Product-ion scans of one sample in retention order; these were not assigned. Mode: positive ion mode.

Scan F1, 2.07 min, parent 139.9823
56.9651	21
67.0544	16
74.0965	53
79.0543	11
80.9451	91
81.0700	12
83.0491	12
93.0699	16
94.0651	15
95.0491	27
95.0856	32
97.0649	37
98.9555	47
111.0442	26
111.9684	14
112.0758	10
115.9700	41
116.9661	999
117.9660	55
121.0284	19
123.0440	12
139.9822	730

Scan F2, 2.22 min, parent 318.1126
81.0697	16
83.0856	17
95.0493	16
102.0920	15
150.0633	18
155.0706	17
217.1266	19
218.1923	17
229.0754	19
236.0600	28
254.0695	97
267.8828	75
272.0805	999
272.8549	54
273.0829	25
277.0533	20
278.0506	148
285.8927	70
290.0913	335
295.0965	75
295.8775	31
301.1423	15

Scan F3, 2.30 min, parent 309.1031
59.0494	14
212.9718	13
230.9826	21
242.0968	156
243.0997	12
244.8848	11
258.0914	30
265.1090	12
268.0758	36
286.0866	999
287.0900	86
309.1043	42

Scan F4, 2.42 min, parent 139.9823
56.9651	45
67.0544	18
74.0965	72
79.0543	13
80.9451	97
81.0699	19
83.0492	14
93.0698	19
94.0652	21
95.0491	29
95.0855	41
97.0649	47
98.9555	52
111.0441	28
111.9683	12
112.0759	15
115.9701	44
116.9661	999
117.9660	57
121.0285	24
123.0440	12
139.9822	737

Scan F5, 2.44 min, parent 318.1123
57.0703	18
70.9768	16
102.0915	68
103.0950	19
120.9874	18
149.0596	19
153.0188	15
155.0695	14
229.0749	14
236.0597	15
254.0691	109
267.8836	58
272.0807	999
272.8550	49
273.0838	53
277.0538	14
278.0503	109
285.8945	41
290.0909	369
294.8657	16
295.0967	98
295.8772	16

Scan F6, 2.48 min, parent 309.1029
59.0487	13
212.9711	10
230.9824	13
242.0967	141
258.0917	23
268.0755	45
286.0865	999
287.0899	71
309.1033	44

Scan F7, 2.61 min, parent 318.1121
81.0703	11
102.0915	94
103.0949	22
150.0632	13
155.0710	12
163.0727	67
211.0645	18
229.0753	13
236.0594	40
254.0694	99
254.8432	12
267.8825	65
272.0805	999
272.8536	43
273.0837	46
277.0541	17
278.0500	98
285.8922	19
290.0912	347
295.0962	84
295.8769	17
313.1074	15

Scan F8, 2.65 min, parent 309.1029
212.9717	11
226.9511	12
230.9830	16
242.0967	154
243.1010	10
258.0919	28
268.0753	45
286.0865	999
287.0898	70
309.1023	50

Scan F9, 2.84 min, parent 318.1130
102.0916	36
103.0615	41
120.9873	19
163.0724	106
195.0997	80
207.0990	17
220.9593	15
225.1093	36
229.0746	16
236.0586	15
254.0699	100
267.8833	48
272.0807	999
272.8548	41
273.0828	36
277.0204	18
277.0842	17
278.0502	102
285.8930	16
290.0909	315
291.0946	18
295.0966	116

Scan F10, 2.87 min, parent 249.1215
57.0703	23
81.0700	24
95.0857	27
99.0440	24
107.0103	184
109.1014	12
121.1013	12
124.0733	456
125.0207	52
133.1013	12
147.0808	12
189.0911	14
193.1220	20
208.0944	999
209.0976	54
224.9272	27
226.9219	87
226.9550	12
231.1016	22
231.1379	22

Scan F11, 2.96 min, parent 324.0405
62.0603	105
71.0232	22
81.0697	21
95.0854	46
109.1010	20
196.9783	28
212.9718	193
214.9866	23
226.9512	311
230.9821	103
240.9668	999
241.9690	57
258.9775	235
261.1073	51
272.0801	114
274.9975	29
276.9968	21
281.9933	88
283.0133	18
290.0912	46
301.0245	233
324.0402	23

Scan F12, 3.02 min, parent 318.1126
102.0915	17
151.0735	16
163.0728	359
164.0763	18
177.0881	47
195.0989	19
198.1487	36
207.0999	16
211.0630	16
225.1100	76
229.0739	17
230.0847	18
236.0587	18
254.0702	85
267.8829	57
272.0808	999
272.8552	21
273.0843	85
276.0898	22
278.0516	62
290.0913	313
295.0960	116

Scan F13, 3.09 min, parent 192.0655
91.0542	31
105.0699	34
116.9662	167
117.9659	53
118.9632	36
128.0194	69
133.0650	73
133.1013	30
139.9822	301
140.0300	31
140.9823	116
141.9786	69
147.0805	33
154.9691	54
161.0596	32
167.9771	631
168.9778	307
169.9735	186
174.0550	836
175.0583	53
175.0751	40
192.0638	999

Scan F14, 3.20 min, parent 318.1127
102.0915	23
163.0725	231
177.0885	43
207.0997	21
210.1839	12
225.1090	23
229.0746	13
236.0606	22
244.8606	15
254.0679	88
254.0927	13
267.8842	40
272.0806	999
272.8549	43
273.0852	69
278.0507	45
285.8936	37
290.0917	301
291.0941	14
295.0953	123
295.8773	14
313.1076	19

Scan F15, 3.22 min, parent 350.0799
90.9769	17
158.9741	16
163.0726	50
163.1116	17
211.9641	113
225.9803	51
229.9739	36
240.0320	31
247.9851	32
250.0157	56
268.0268	999
269.0314	78
286.0373	478
286.0843	69
287.0409	45
291.0423	47
304.0478	62
309.0533	533
310.0565	58
327.0637	155
333.1692	45
350.0790	83

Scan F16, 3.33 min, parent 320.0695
158.9741	66
163.0727	264
164.0759	32
176.9844	44
181.0832	94
195.0988	51
225.1095	159
238.0140	61
256.0266	618
256.9084	36
257.0299	44
270.0650	181
273.0840	44
274.0370	776
275.0395	51
278.0518	55
279.0425	999
280.0468	106
288.0755	60
297.0529	285
298.0573	33
320.0687	153

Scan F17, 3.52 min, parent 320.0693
158.9738	53
163.0726	19
176.9847	33
181.0835	11
225.1097	10
231.0650	14
238.0152	58
256.0267	630
256.9089	13
257.0287	34
259.1327	10
270.0656	41
273.0840	23
274.0373	717
275.0398	45
278.0501	25
279.0427	999
280.0455	94
297.0531	272
298.0561	18
303.0511	18
320.0691	177

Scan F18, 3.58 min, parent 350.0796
90.9768	25
163.0732	57
163.1116	29
211.9640	127
212.9714	28
225.0212	35
225.9795	57
229.9753	56
243.9907	43
250.0157	67
268.0268	999
269.0307	68
286.0373	478
286.0841	65
287.0431	63
291.0428	64
304.0485	86
309.0533	572
310.0580	66
327.0639	179
328.0681	28
350.0791	122

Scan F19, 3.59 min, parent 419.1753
71.0857	13
85.1010	7
149.0236	17
258.0650	7
265.0153	8
290.9946	6
293.0107	8
309.0049	7
318.9906	14
327.0167	18
332.0211	8
337.0010	32
345.0163	14
350.0304	25
355.0097	25
362.1052	331
363.1117	144
364.1176	14
377.0443	7
378.0513	130
401.1642	18
419.1753	999

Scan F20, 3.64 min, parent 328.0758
89.0596	85
212.9724	127
226.9510	190
230.9375	82
230.9825	83
235.9879	112
236.8783	53
253.9985	899
254.8887	54
255.0010	57
263.0390	88
264.0346	999
264.8728	150
265.0357	114
272.0089	497
282.0453	125
282.8837	114
287.0527	123
299.1177	58
305.0612	670
306.0635	72
328.0718	834

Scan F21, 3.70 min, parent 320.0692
158.9737	60
176.9851	29
228.9139	14
231.0657	23
238.0148	52
256.0267	541
256.9084	13
257.0288	40
270.0657	33
272.0803	22
273.0836	49
274.0373	659
275.0396	51
278.0504	47
279.0426	999
280.0461	96
288.0747	13
291.0933	13
297.0531	283
298.0572	30
320.0689	191

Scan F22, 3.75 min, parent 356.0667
194.9603	21
196.9765	11
212.9720	108
226.9512	167
230.9824	69
235.9884	109
240.9668	171
253.9985	797
255.0020	53
258.9774	32
270.0646	35
271.0019	40
272.0091	504
273.0118	25
281.9943	11
286.0617	24
293.1336	158
294.1367	11
295.0255	43
310.0627	35
328.0714	999
329.0728	96

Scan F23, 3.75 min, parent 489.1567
89.0595	53
133.0860	42
278.9833	30
280.0502	15
293.9927	10
334.9966	47
336.0038	183
336.0481	13
337.0075	24
345.0165	96
350.0573	24
363.0643	12
374.0549	58
391.0585	153
392.0664	999
393.0685	117
419.0888	12
448.1288	820
449.1316	121
489.1541	44

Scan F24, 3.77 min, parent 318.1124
163.0729	24
211.0646	20
229.0748	31
236.0581	29
254.0312	30
254.0688	111
272.0450	35
272.0807	999
273.0841	66
277.0486	79
277.0858	26
278.0505	96
290.0913	322
291.0938	15
295.0607	16
295.0957	186
296.1001	21
313.1069	26
318.1137	19

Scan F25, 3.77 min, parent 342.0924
57.0702	14
59.0606	12
105.0336	65
109.1011	14
163.0755	123
166.9820	21
240.0862	21
240.9663	25
253.9982	63
272.0090	27
277.0547	67
278.0502	999
279.0517	112
296.0613	98
301.0660	120
302.0675	11
312.0534	12
314.0557	123
318.0804	29
319.0767	623
320.0780	89
342.0929	108

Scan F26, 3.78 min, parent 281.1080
57.0702	13
69.0701	17
81.0699	17
83.0854	11
95.0855	14
97.1012	15
121.1011	10
133.1012	10
196.9774	13
202.0288	18
212.9719	91
214.9873	11
226.9512	140
230.9823	45
235.9877	24
240.0797	37
240.9668	105
258.0917	999
258.9778	20
259.0952	54
263.2357	12
281.1081	237

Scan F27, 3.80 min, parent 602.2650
362.1060	26
363.1126	23
405.1597	999
406.1625	104
419.1755	497
420.1777	63

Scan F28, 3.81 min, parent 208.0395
69.0448	51
84.9597	999
96.0556	36
102.9703	259
120.9809	128
124.0732	42
125.9862	204
135.0441	96
143.9969	674
149.0599	34
151.0394	40
157.9927	65
161.0959	31
162.0074	87
167.0129	132
167.0698	37
167.9769	103
177.0884	702
178.0923	93
184.9695	35
185.9878	145
191.0703	36

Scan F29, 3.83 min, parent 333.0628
107.0494	26
135.0443	14
149.0598	99
154.0496	25
158.9740	31
163.0727	62
176.9848	21
177.0883	13
198.1127	134
199.1159	22
225.1095	18
252.0311	37
268.0482	25
270.0419	335
270.0653	33
286.0598	32
288.0524	397
291.0642	44
293.0582	602
309.0740	13
311.0687	167
333.0628	999

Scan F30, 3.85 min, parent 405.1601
265.1774	17
348.0895	16
349.0982	37
362.1050	26
363.1113	25
369.2051	13
387.2151	57
405.1606	999

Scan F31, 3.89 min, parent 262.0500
57.0702	23
81.0698	12
90.9767	24
95.0855	12
105.0700	11
121.1012	21
151.0749	12
177.0907	49
179.9966	35
187.0751	11
198.0074	315
205.0860	42
216.0181	999
217.0211	32
217.0858	25
221.0233	90
221.0788	11
234.0283	138
239.0342	149
243.0649	11
245.1538	12

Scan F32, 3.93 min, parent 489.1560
180.1019	18
278.9822	32
280.0501	16
293.9930	17
322.0608	12
334.9955	35
336.0038	203
336.0485	11
337.0065	18
345.0164	100
346.0204	14
350.0554	38
359.0320	11
363.0269	18
374.0558	55
391.0578	40
392.0662	999
393.0690	121
419.0899	22
448.1287	833
449.1326	143
489.1559	19

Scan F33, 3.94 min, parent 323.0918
211.0646	16
212.9719	14
226.9511	22
229.0745	27
236.0586	34
240.9668	38
254.0697	116
258.0636	29
272.0807	999
273.0839	64
276.0734	241
277.0788	51
282.0649	152
290.0912	330
291.0933	18
294.0841	83
295.0962	150
296.0991	13
299.0897	52
300.0746	84
313.1070	19
323.0900	30

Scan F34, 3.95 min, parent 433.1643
211.0642	28
229.0747	43
236.0578	38
254.0696	122
272.0806	999
273.0842	68
277.0858	22
278.9829	31
290.0912	291
291.0941	23
293.9932	19
295.0965	109
334.9966	20
336.0042	98
345.0166	87
350.0565	20
360.0403	20
374.0551	17
378.0507	276
392.0663	354
393.0693	44
433.1643	811

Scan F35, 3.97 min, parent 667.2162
163.0240	138
278.9818	14
334.9955	20
336.0039	137
345.0166	50
350.0557	22
363.0274	12
374.0558	38
391.0657	12
392.0663	918
393.0692	95
419.0907	19
447.1349	10
448.1289	999
449.1320	125
470.1110	21
471.1176	12
667.2157	140

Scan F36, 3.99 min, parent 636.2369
124.0394	29
138.0912	14
180.1017	40
278.0501	98
296.0604	11
362.0721	20
383.0712	12
392.0660	18
401.0808	12
415.1333	15
419.1780	17
439.1339	99
440.1353	20
442.0852	53
448.1277	24
456.1514	39
457.1451	536
458.1476	80
471.1260	17
472.1318	27
579.1687	11
636.2392	999

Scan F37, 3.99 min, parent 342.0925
105.0336	25
163.0755	42
166.9817	42
222.0058	17
250.0562	16
252.0712	11
260.0367	15
277.0540	65
278.0504	999
279.0525	118
296.0613	98
297.0638	10
301.0663	113
302.0680	16
314.0552	13
318.0816	41
319.0768	636
320.0790	88
342.0926	126

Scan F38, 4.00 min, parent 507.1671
278.9830	23
334.9973	27
336.0043	168
337.0071	15
345.0172	79
350.0565	23
363.0269	13
371.1211	24
374.0560	43
391.0565	47
392.0665	999
393.0688	105
419.0906	22
448.1291	887
449.1327	105
465.1260	34
466.1311	17
489.1561	27

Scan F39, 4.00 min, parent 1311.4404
163.0239	84
336.0038	84
345.0163	29
350.0555	11
374.0559	25
390.0703	20
392.0662	836
393.0690	84
419.0900	15
446.1334	21
447.1358	14
448.1287	999
449.1319	118
470.1111	24
471.1172	14
667.2155	550
668.2184	98

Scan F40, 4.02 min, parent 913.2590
334.9958	24
336.0038	150
345.0164	61
350.0549	21
374.0558	36
392.0663	932
393.0690	120
419.1261	22
419.1761	57
447.1214	82
448.1288	999
449.1322	141
521.0671	43
537.0623	32
539.0772	72
674.1441	130
675.1487	25
698.1447	40
700.1613	26
715.1625	22
716.1554	638
717.1581	130

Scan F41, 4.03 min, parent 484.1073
180.1019	15
240.9673	10
278.9832	26
280.0497	16
293.9933	10
334.9962	43
336.0040	198
337.0069	20
345.0166	87
350.0558	40
363.0274	21
374.0557	48
390.0706	32
391.0604	33
392.0664	999
393.0695	106
419.0900	22
446.1320	18
448.1290	804
449.1319	113

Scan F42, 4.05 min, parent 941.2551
278.9824	12
334.9958	18
336.0039	123
345.0163	48
350.0555	19
374.0558	33
391.0612	11
392.0663	788
393.0690	88
419.0898	15
446.1320	12
447.1281	21
448.1288	999
449.1319	151

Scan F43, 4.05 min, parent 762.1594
336.0031	48
392.0662	290
393.0693	37
419.1258	78
447.1212	98
448.1288	261
449.1318	48
478.0670	36
513.0596	46
521.0678	99
522.0598	24
537.0635	69
539.0776	148
565.0560	334
566.0608	56
670.1473	27
674.1434	232
675.1419	50
698.1471	69
715.1633	31
716.1550	999
717.1581	245

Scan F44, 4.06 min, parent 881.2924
278.9820	17
334.9955	19
336.0040	134
337.0064	28
345.0158	53
346.0175	12
350.0556	21
374.0567	31
378.0498	23
392.0663	817
393.0692	214
394.0716	16
419.1740	19
434.1130	22
448.1289	999
449.1321	316
450.1347	31

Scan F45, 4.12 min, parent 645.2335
278.9826	17
280.0499	11
334.9955	24
336.0038	153
337.0066	11
345.0162	55
350.0554	28
363.0273	13
374.0558	40
391.0620	11
392.0662	887
393.0688	88
419.0898	19
447.1343	11
448.1288	999
449.1318	133

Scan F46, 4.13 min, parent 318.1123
211.0643	22
229.0748	27
236.0580	32
254.0696	113
272.0806	999
273.0840	67
277.0853	33
278.0508	22
290.0911	290
291.0943	22
295.0963	166
296.0982	13
313.1070	21
318.1116	15

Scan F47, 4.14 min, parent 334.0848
158.9740	79
176.9844	35
213.9796	15
224.0364	15
252.0308	66
270.0423	581
271.0451	45
288.0529	656
289.0559	45
292.9916	22
293.0582	999
293.9932	19
294.0608	88
311.0688	250
312.0714	25
334.0847	168

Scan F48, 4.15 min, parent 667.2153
163.0240	110
278.9818	14
334.9964	12
336.0036	114
345.0165	42
350.0554	17
374.0555	30
391.0603	10
392.0662	863
393.0690	89
419.0907	16
447.1358	10
448.1288	999
449.1319	133
470.1117	24
471.1162	14
667.2153	139

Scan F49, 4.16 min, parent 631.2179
163.0719	14
177.0880	22
207.0986	28
278.9814	22
334.9969	26
336.0031	100
336.0408	23
345.0168	65
350.0563	19
360.0406	40
374.0561	29
378.0506	707
379.0534	65
392.0663	552
393.0691	57
405.0739	15
433.1661	23
434.1133	999
435.1159	114
448.1289	488
449.1323	59
600.0605	26

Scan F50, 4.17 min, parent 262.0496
81.0700	16
95.0855	17
109.1011	10
147.1168	19
177.0912	40
179.9961	38
187.0751	18
198.0074	314
199.0103	17
205.0863	40
216.0180	999
217.0215	36
217.0859	19
221.0233	96
234.0287	142
239.0339	170
239.9958	18
262.0497	30

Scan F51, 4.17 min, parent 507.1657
180.1024	11
278.9818	25
334.9956	30
336.0041	153
337.0078	13
345.0167	70
350.0561	31
363.0267	12
371.1217	21
374.0564	46
391.0571	39
392.0666	999
393.0693	92
419.0911	19
448.1290	886
449.1319	108
465.1266	25
466.1314	18
489.1572	32

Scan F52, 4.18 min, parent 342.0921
105.0336	21
163.0755	38
166.9818	41
212.9723	17
222.0054	24
226.9512	19
240.9667	18
243.9718	14
250.0544	17
253.9982	19
277.0545	66
278.0502	999
279.0522	107
296.0608	95
301.0659	112
302.0674	14
312.0538	20
314.0560	37
318.0812	30
319.0767	645
320.0786	74
342.0924	131

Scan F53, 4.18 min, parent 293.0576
69.0336	34
158.9739	164
176.9846	100
198.0674	26
201.0913	67
211.0758	37
213.0918	50
213.9797	48
229.0862	210
231.1018	39
231.9910	36
239.0699	40
252.0320	91
257.0808	999
258.0842	83
270.0422	612
271.0446	52
275.0915	361
276.0941	29
288.0529	802
289.0559	72
293.0582	538

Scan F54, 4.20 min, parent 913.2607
278.9826	18
334.9956	22
336.0039	147
345.0165	58
350.0549	21
374.0556	42
392.0663	938
393.0690	107
419.1259	22
447.1220	78
448.1287	999
449.1319	125
521.0656	44
537.0618	28
539.0772	68
674.1441	126
675.1475	22
698.1445	40
700.1594	30
715.1622	23
716.1552	647
717.1580	120

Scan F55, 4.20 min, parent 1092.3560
278.9820	18
280.0500	10
334.9952	20
336.0036	147
337.0072	11
345.0162	61
350.0552	23
363.0266	10
374.0555	40
390.0705	17
391.0678	12
392.0660	892
393.0687	90
419.0894	17
446.1327	16
447.1354	13
448.1284	999
449.1314	123

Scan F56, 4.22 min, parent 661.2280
270.0424	60
278.9833	44
288.0531	84
296.0451	201
296.9933	34
314.0561	113
336.0036	107
353.0563	52
365.0431	110
370.1182	592
371.1231	68
379.0584	105
390.0505	206
392.0663	636
393.0694	59
407.0525	101
408.0596	88
446.1133	79
448.1290	734
449.1317	122
464.1238	999
465.1263	146

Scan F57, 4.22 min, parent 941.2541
278.9823	14
280.0500	11
334.9964	16
336.0038	123
337.0064	12
345.0163	48
350.0554	20
374.0556	34
390.0699	10
391.0641	11
392.0662	813
393.0689	101
419.0891	17
447.1270	18
448.1287	999
449.1317	143

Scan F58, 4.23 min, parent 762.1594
336.0040	42
392.0664	293
393.0687	40
419.1271	92
447.1211	104
448.1286	263
449.1317	47
503.0561	27
513.0620	50
519.0464	31
521.0674	117
522.0590	30
537.0613	71
539.0775	162
565.0563	337
566.0590	65
674.1442	237
675.1478	63
698.1451	65
715.1625	27
716.1555	999
717.1581	277

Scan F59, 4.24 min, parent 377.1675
124.0733	203
163.0724	132
177.0884	280
192.0632	553
207.0988	275
208.0945	999
238.9711	326
270.0420	399
272.0802	206
275.1003	160
276.0838	585
278.9826	114
288.0528	518
293.0570	122
293.9931	265
320.9906	112
335.0316	158
336.0025	942
336.0500	860
337.0549	122
345.0162	282
377.1656	932

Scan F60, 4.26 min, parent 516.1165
163.0236	76
215.1268	19
216.1310	34
325.1793	38
336.0047	104
341.1757	32
343.1908	63
345.0164	44
374.0577	34
376.0457	19
392.0662	847
393.0695	109
413.0404	50
414.0471	53
437.2335	36
439.2474	55
448.1288	999
449.1303	130
470.1108	122
488.1237	67
499.2679	30
516.1183	56

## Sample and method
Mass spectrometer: Q Exactive
Study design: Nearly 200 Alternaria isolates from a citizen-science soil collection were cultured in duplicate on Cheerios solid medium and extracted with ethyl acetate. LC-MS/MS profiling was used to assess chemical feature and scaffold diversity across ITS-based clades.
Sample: material: altertoxin II; method: C18 reverse phase, positive ESI, Q Exactive; run type: standard; extract: ethyl acetate
Study: Chemical and Genetic Fungal Diversity
Keywords: LCMS, ALTERNARIA
